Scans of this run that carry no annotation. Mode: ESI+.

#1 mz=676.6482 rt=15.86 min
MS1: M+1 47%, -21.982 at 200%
mz	height
123.013	12
255.203	12
262.251	24
568.128	15
676.648	100

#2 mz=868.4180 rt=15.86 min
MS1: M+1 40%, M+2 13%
mz	height
62.926	16
88.989	18
99.887	16
99.894	16
104.992	100
146.981	26
215.271	18
308.882	19
322.117	18
352.357	18
368.241	17
483.446	19
483.755	20
485.265	19
605.833	20
651.748	23
655.251	21
707.326	23

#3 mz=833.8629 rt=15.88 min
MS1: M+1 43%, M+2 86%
mz	height
59.077	36
60.080	62
61.083	40
76.102	34
87.090	34
94.864	38
100.102	42
115.121	42
548.555	95
550.562	100
739.719	39

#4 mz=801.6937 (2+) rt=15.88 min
mz	height
57.070	32
62.334	24
63.675	27
88.096	31
104.551	34
142.061	30
297.359	34
367.578	43
446.879	38
540.097	35
801.688	100
823.364	43

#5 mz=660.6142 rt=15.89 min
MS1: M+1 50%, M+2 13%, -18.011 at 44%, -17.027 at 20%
mz	height
153.003	19
155.019	19
169.831	4
171.014	100
248.009	3
256.025	5
266.280	4
304.804	3
391.304	36
441.447	3
643.582	18

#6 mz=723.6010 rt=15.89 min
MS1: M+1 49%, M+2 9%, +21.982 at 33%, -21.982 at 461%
mz	height
55.952	10
56.055	8
57.977	8
723.598	100

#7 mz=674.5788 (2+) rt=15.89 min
mz	height
55.898	56
62.064	68
119.502	69
121.296	81
126.363	100
156.173	72
171.313	76
216.139	72
290.413	72
341.464	85
419.724	95
697.662	81

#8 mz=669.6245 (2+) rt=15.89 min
mz	height
57.070	37
65.741	18
75.167	18
76.095	22
85.101	32
88.982	20
105.070	63
122.096	28
144.344	20
153.004	20
154.261	23
171.013	72
172.014	23
173.011	50
199.393	20
339.290	32
340.291	30
360.876	21
386.341	100
485.223	22
634.580	29
689.724	24

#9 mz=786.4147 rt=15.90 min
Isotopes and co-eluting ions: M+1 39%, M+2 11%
mz	height
60.953	17
61.040	20
81.947	20
177.114	23
184.073	100
247.750	23
265.924	26
312.000	23
399.793	22
411.225	22
445.291	24
472.071	24
635.773	22
780.703	27

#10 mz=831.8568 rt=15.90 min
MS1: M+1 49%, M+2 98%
mz	height
60.080	68
61.083	61
76.102	48
91.991	88
115.973	45
179.214	43
184.073	62
191.971	45
202.246	43
236.097	42
546.550	100
548.554	83
550.560	60
576.584	61
618.452	52

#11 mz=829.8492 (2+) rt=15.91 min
mz	height
61.083	66
77.750	50
91.672	54
96.498	50
106.243	56
215.407	58
280.020	59
298.461	55
316.737	59
352.602	57
483.612	68
544.541	93
546.556	100
548.552	88
587.034	62
617.492	64

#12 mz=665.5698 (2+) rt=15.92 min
mz	height
51.932	15
52.107	17
52.865	16
59.321	14
61.466	19
100.112	92
114.313	17
117.138	28
140.519	16
164.757	20
192.454	18
381.384	77
383.399	100
390.176	23
644.524	22
647.644	44
665.561	49

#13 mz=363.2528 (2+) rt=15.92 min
mz	height
57.070	87
99.117	2
149.023	100
167.033	3
244.073	2

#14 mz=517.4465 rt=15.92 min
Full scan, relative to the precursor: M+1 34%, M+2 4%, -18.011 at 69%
mz	height
50.670	74
50.696	91
52.687	68
59.007	77
59.496	76
60.247	72
64.572	89
83.516	78
112.211	99
144.250	97
272.665	99
289.667	100
300.778	98
320.939	100

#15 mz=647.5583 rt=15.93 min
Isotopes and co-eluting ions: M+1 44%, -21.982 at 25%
mz	height
58.070	10
82.988	11
101.108	11
176.187	14
214.973	15
250.038	14
354.232	13
376.657	13
414.701	14
647.557	100

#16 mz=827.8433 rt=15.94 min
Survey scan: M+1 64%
mz	height
60.080	68
97.921	66
122.144	72
188.905	72
205.134	85
448.808	90
480.705	78
499.002	75
544.547	100

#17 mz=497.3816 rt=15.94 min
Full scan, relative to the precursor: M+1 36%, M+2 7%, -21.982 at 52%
mz	height
75.952	35
123.874	36
214.024	44
434.064	41
497.380	100

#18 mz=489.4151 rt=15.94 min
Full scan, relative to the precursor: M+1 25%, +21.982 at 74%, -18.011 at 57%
mz	height
88.986	79
122.081	75
257.916	100
298.048	90
339.278	86

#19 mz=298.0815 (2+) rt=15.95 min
mz	height
266.020	3
268.000	3
282.051	9
284.030	18
300.062	100

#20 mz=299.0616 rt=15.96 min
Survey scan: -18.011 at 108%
mz	height
52.983	4
57.070	6
73.047	10
83.064	5
91.057	9
124.054	5
135.004	8
227.039	9
230.824	6
243.157	6
251.966	7
268.996	24
283.048	48
285.027	100
295.728	6
299.062	23

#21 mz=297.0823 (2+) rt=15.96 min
mz	height
73.047	3
91.057	3
225.042	2
266.999	3
281.050	10
283.030	19
299.061	100

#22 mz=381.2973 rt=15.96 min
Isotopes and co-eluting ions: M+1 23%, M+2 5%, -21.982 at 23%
mz	height
64.946	15
73.005	17
80.947	21
109.101	28
109.952	19
214.986	24
381.293	100

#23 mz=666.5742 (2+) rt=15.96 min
mz	height
81.070	12
83.085	14
95.085	17
97.101	10
100.112	12
109.101	13
123.117	9
135.116	21
147.116	29
149.132	15
161.132	21
175.149	12
189.164	10
201.163	10
215.179	14
243.211	12
259.242	9
266.274	20
369.350	100
382.388	9
648.647	12
695.150	9

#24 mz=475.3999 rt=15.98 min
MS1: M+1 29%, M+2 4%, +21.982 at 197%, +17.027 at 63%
mz	height
56.901	22
64.977	29
89.006	29
130.907	25
171.014	100
182.938	30
203.929	28
228.983	38
255.794	31

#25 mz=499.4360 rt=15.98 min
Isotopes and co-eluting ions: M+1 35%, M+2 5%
mz	height
88.932	2
137.008	2
153.003	21
155.019	24
171.014	100
221.102	2
223.117	7
239.112	15
272.050	2
391.302	9
475.398	7

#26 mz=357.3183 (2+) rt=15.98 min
mz	height
57.070	2
60.210	2
60.445	2
61.011	4
63.922	3
75.026	4
77.005	17
77.539	3
79.021	6
93.036	5
95.016	100
105.036	8
117.073	6
123.041	4
126.666	2
131.089	4
137.029	3
145.762	2
174.033	3
209.079	5
271.946	3
278.456	3

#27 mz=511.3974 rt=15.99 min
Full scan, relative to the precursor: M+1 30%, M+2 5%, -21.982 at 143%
mz	height
69.902	77
103.045	82
114.064	76
206.160	100
213.139	81
248.028	82

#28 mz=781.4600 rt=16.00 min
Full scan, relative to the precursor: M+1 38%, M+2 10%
mz	height
81.070	92
95.085	100
120.983	73
150.175	74
474.833	73
484.714	87
487.117	91

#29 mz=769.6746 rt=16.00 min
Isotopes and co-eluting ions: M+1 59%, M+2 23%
mz	height
154.051	16
165.978	17
197.011	26
213.006	33
214.986	58
220.984	19
225.234	15
229.001	100
247.013	20
469.169	18
531.433	18
769.669	27

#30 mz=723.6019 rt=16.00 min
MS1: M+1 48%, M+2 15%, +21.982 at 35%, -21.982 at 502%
mz	height
67.893	10
71.970	12
78.891	11
316.025	15
355.044	11
430.483	12
472.993	15
479.494	14
723.597	100

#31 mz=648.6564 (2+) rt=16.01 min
mz	height
53.719	4
68.106	4
84.072	5
111.800	4
114.464	4
253.272	11
261.766	4
265.271	7
266.275	100
280.290	15
284.285	11
436.330	4
513.362	5

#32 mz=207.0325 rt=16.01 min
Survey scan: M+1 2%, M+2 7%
mz	height
51.965	28
60.056	100
61.059	37
64.977	34
161.133	43
171.224	34
190.953	36
205.083	41
207.031	79

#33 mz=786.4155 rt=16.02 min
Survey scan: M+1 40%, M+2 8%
mz	height
89.894	20
183.792	24
184.073	100
215.850	23
356.101	25
481.265	24

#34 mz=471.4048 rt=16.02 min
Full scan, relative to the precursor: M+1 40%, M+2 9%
mz	height
133.085	5
135.029	5
151.024	20
153.040	42
167.019	36
169.034	79
171.014	8
185.029	100
213.958	4
235.116	8
237.133	39
249.212	4
253.128	6
405.323	20

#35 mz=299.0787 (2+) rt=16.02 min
mz	height
268.996	3
283.048	9
285.027	20
301.059	100

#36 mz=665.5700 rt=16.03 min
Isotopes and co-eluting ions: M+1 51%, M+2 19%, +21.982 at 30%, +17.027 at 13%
mz	height
50.074	14
91.990	33
97.985	17
100.112	69
264.266	37
265.271	100
377.992	21
381.383	73
383.400	88
554.055	19
647.644	54
655.908	19
665.569	62

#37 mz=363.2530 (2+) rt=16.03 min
mz	height
57.070	95
95.085	2
99.117	3
149.023	100
346.457	2

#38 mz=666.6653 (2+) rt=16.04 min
mz	height
81.069	6
84.072	5
95.085	11
109.101	8
123.483	5
135.116	7
147.116	9
161.132	11
215.179	7
215.431	5
234.359	5
240.632	5
244.036	5
253.272	14
265.272	7
266.275	100
280.292	12
284.286	12
369.352	39
382.385	10
384.401	6
648.639	10

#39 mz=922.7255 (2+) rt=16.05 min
mz	height
86.096	8
96.544	3
103.377	3
109.142	3
115.145	3
167.055	5
184.073	100
221.086	3
225.041	3
239.095	6
271.874	3
299.062	5
375.138	3
505.464	4

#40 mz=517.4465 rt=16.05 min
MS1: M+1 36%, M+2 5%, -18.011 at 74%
mz	height
68.117	74
74.008	67
76.404	74
80.301	77
100.091	65
119.643	76
125.819	74
153.754	100
158.729	71
171.014	84

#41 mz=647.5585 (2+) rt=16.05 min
mz	height
54.729	7
60.365	7
61.139	7
62.951	7
65.025	9
102.969	8
152.392	8
264.268	42
265.271	100
282.278	11
283.282	10
310.304	8
342.472	10
438.869	9
543.711	9
647.555	45

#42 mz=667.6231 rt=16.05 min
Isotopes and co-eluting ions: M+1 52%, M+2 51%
mz	height
60.051	3
62.994	3
78.091	4
80.990	3
95.086	4
105.070	6
119.924	3
153.003	14
155.019	17
161.132	4
171.014	100
189.077	3
266.275	19
267.278	13
370.352	7
384.327	6
386.342	8
391.307	18
589.713	4
643.590	5
649.642	4

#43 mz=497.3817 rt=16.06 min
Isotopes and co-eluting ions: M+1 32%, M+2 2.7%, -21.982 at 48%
mz	height
67.597	27
71.178	22
73.532	23
83.667	27
86.354	23
89.678	23
98.433	29
100.541	26
137.801	25
144.083	27
175.055	31
217.349	30
291.608	32
497.376	100

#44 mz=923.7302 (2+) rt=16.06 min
mz	height
67.380	4
68.275	4
86.096	6
99.924	4
159.559	5
184.073	100
185.076	9
191.615	4
215.526	5
220.029	6
290.424	5
329.609	5
356.426	5

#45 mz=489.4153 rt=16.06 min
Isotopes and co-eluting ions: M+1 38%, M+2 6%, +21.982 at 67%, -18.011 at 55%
mz	height
54.086	49
74.003	50
88.975	54
91.991	100
123.041	76
150.188	64
173.976	65
306.110	75
382.444	59
382.899	59
415.698	73
489.419	84

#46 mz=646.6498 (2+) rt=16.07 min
mz	height
54.223	5
54.523	4
56.254	4
60.346	5
89.003	5
96.976	5
102.983	6
145.515	6
201.154	5
215.459	6
220.495	6
243.811	6
250.251	6
252.268	11
264.268	100
271.826	6
278.284	7
282.278	12
527.688	6

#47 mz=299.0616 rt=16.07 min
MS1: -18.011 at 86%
mz	height
53.942	5
73.047	7
91.057	15
135.002	7
165.867	6
174.826	6
180.017	6
227.040	10
268.995	15
272.075	7
283.047	52
285.027	100
299.063	20

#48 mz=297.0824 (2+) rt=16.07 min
mz	height
73.047	2
91.057	3
225.042	2
265.019	2
266.999	3
281.050	10
283.030	20
299.061	100

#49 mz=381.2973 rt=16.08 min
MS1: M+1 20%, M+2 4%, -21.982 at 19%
mz	height
50.917	67
62.982	92
80.948	83
98.911	100
223.152	88

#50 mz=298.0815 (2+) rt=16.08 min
mz	height
73.046	2
268.000	3
282.051	10
284.030	18
300.061	100

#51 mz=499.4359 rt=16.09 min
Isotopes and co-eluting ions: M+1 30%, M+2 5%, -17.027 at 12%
mz	height
137.008	4
153.003	20
155.019	21
171.014	100
221.102	3
223.117	6
239.112	18
271.934	2
391.304	13
407.303	2
475.397	11

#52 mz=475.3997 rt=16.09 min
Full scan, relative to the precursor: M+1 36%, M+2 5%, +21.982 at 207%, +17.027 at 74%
mz	height
64.978	17
91.992	29
118.064	15
123.042	18
171.013	100
469.944	20

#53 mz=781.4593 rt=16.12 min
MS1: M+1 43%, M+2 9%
mz	height
91.991	100
104.106	45
105.091	44
309.136	43
711.871	47

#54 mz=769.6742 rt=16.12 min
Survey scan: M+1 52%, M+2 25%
mz	height
63.893	13
197.012	27
198.990	27
213.005	43
214.986	50
229.001	100
247.011	19
697.990	21
769.675	36

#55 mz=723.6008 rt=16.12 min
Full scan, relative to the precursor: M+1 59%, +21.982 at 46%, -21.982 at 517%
mz	height
66.957	9
144.153	9
156.112	9
271.293	13
273.238	10
723.598	100

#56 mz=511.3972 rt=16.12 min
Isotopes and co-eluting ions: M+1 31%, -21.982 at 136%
mz	height
51.969	59
91.992	100
284.813	77
464.132	86
493.128	99

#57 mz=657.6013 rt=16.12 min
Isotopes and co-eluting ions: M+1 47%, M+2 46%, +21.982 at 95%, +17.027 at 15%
mz	height
105.070	61
121.139	13
358.310	100
384.327	30

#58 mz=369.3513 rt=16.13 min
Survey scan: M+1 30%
mz	height
81.070	37
83.085	22
95.085	49
97.101	16
107.085	17
109.101	48
111.116	13
119.085	15
121.101	18
123.116	24
133.101	13
135.117	48
147.117	77
149.132	21
161.132	65
163.148	13
175.148	29
189.163	15
215.179	20
243.210	16
324.325	43
369.348	100

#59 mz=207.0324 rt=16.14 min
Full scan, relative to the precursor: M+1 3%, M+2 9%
mz	height
56.017	22
60.056	100
64.977	27
76.891	36
137.097	33
149.096	34
186.812	28
207.032	62

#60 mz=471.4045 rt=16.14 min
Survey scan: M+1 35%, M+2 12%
mz	height
151.024	23
153.039	42
167.019	45
169.034	76
171.014	9
185.029	100
237.133	39
253.126	9
405.321	24

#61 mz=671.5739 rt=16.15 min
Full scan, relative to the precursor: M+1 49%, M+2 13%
mz	height
66.062	17
77.968	21
135.998	19
185.184	21
206.141	21
208.138	22
215.793	23
278.033	22
303.228	75
565.506	24
671.567	100

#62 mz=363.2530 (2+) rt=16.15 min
mz	height
57.070	93
99.117	2
149.023	100
167.034	2

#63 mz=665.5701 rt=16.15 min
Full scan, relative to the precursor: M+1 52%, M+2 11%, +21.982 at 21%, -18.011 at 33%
mz	height
73.972	15
84.907	12
89.895	15
100.112	93
104.079	14
170.933	17
206.147	17
309.088	20
364.353	25
366.373	19
381.381	61
383.399	100
647.639	44
665.566	50

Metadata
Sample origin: Homo sapiens
MS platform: Thermo Q Exactive Orbitrap
Preparation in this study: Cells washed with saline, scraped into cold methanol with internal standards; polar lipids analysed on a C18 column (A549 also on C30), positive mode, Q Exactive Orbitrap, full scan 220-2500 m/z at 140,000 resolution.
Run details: treatment: 13C3 serine tracer; material: lung cancer cells; genotype: wild type; method: reversed phase C18, positive mode; strain: A549; time: 24 hours
Title: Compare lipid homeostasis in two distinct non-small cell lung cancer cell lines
